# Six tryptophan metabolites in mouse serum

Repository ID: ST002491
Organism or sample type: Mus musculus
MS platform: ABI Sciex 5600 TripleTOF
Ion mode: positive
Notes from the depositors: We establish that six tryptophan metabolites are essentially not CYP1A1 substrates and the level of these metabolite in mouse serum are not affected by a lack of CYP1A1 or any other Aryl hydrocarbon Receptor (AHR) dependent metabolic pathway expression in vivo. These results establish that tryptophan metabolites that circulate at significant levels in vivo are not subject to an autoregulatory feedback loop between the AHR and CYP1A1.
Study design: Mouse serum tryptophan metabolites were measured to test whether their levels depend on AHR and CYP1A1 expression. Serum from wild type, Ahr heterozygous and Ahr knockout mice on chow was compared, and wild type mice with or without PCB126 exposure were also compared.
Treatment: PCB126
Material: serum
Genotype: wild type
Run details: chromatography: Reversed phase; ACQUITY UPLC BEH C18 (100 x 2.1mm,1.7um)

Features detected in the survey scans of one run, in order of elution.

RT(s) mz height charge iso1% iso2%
915 373.2745 3.7e2 - - -
915 395.2196 3.6e2 - - -
915 592.2632 3.4e2 - - -
917 228.1965 1.6e3 - - -
917 722.5036 1.6e3 1 46 -
917 766.5303 1.1e3 - - -
917 645.4648 7.4e2 - - -
917 554.3645 7.0e2 - - -
917 598.4211 5.5e2 - - -
917 392.2881 4.9e2 - - -
917 617.4655 3.4e2 - - -
917 97.9994 3.4e2 - - -
917 367.3320 3.3e2 - - -
917 531.3716 3.2e2 - - -
920 678.4772 2.2e3 - - -
920 283.2634 2.2e3 1 27 -
920 650.4149 6.6e2 1 45 -
920 481.3322 5.9e2 - - -
920 303.2325 5.4e2 - - -
920 437.2376 4.8e2 - - -
920 140.9950 2.9e2 - - -
920 125.9635 2.9e2 - - -
920 185.0787 2.8e2 - - -
920 341.3594 2.8e2 - - -
920 484.3145 2.5e2 - - -
922 468.3191 1.0e3 1 41 -
922 494.3245 9.9e2 - - -
922 505.3899 9.2e2 2 50 -
922 199.0939 8.8e2 - - -
922 730.4955 8.5e2 - - -
922 507.8692 8.2e2 - - -
922 60.0443 7.6e2 - - -
922 312.3261 6.7e2 - - -
922 327.1780 6.2e2 - - -
922 640.4201 5.8e2 - - -
922 653.4450 5.2e2 - - -
922 445.2421 4.7e2 - - -
922 324.2386 4.3e2 - - -
922 394.3002 4.2e2 - - -
922 669.4046 4.1e2 - - -
922 480.2803 4.0e2 - - -
922 424.2568 2.9e2 - - -
922 255.2312 2.8e2 - - -
922 280.1781 2.7e2 - - -
922 527.3663 2.7e2 - - -
922 101.0593 2.4e2 - - -
924 507.3291 2.0e3 1 30 -
924 551.3539 1.8e3 - - -
924 414.3204 1.6e3 1 27 -
924 485.3512 1.0e3 - - -
924 529.3733 8.9e2 - - -
924 98.9608 8.3e2 - - -
924 397.2946 6.5e2 - - -
924 326.2668 5.7e2 - - -
924 138.9754 5.1e2 - - -
924 424.2920 4.3e2 - - -
924 279.0941 3.9e2 - - -
924 370.3541 2.8e2 - - -
927 251.1838 1.2e3 - - -
927 546.2821 1.1e3 - - -
927 441.3213 7.7e2 - - -
927 623.4493 5.6e2 - - -
927 526.2987 3.4e2 - - -
927 305.1592 3.2e2 - - -
929 370.2954 1.6e3 - - -
929 371.3066 7.9e2 - - -
929 350.2664 7.4e2 - - -
929 259.2052 5.9e2 - - -
929 313.9053 4.1e2 - - -
929 485.2371 3.5e2 - - -
929 373.1857 3.2e2 - - -
934 485.8544 6.0e2 - - -
934 531.3153 5.4e2 - - -
936 623.2891 2.2e3 - - -
936 310.1648 1.6e3 - - -
936 801.5584 6.9e2 - - -
936 345.1913 5.3e2 - - -
936 697.4340 5.0e2 - - -
936 407.2641 4.3e2 - - -
939 592.3477 1.8e3 - - -
939 293.1971 1.8e3 - - -
939 313.1619 1.4e3 - - -
939 387.2005 1.2e3 - - -
939 741.4979 1.2e3 - - -
939 353.1584 1.1e3 - - -
939 616.4617 1.1e3 - - -
939 379.2330 9.9e2 - - -
939 211.0944 9.5e2 - - -
939 195.1011 7.6e2 - - -
939 683.4204 7.6e2 - - -
939 324.2025 6.6e2 - - -
939 487.2839 6.4e2 - - -
939 130.1586 4.2e2 - - -
941 612.4099 2.2e3 1 25 -
941 716.5194 2.1e3 - - -
941 426.3087 2.0e3 - - -
941 508.3668 2.0e3 - - -
941 401.2158 2.0e3 - - -
941 451.2876 1.6e3 - - -
941 401.2882 1.5e3 - - -
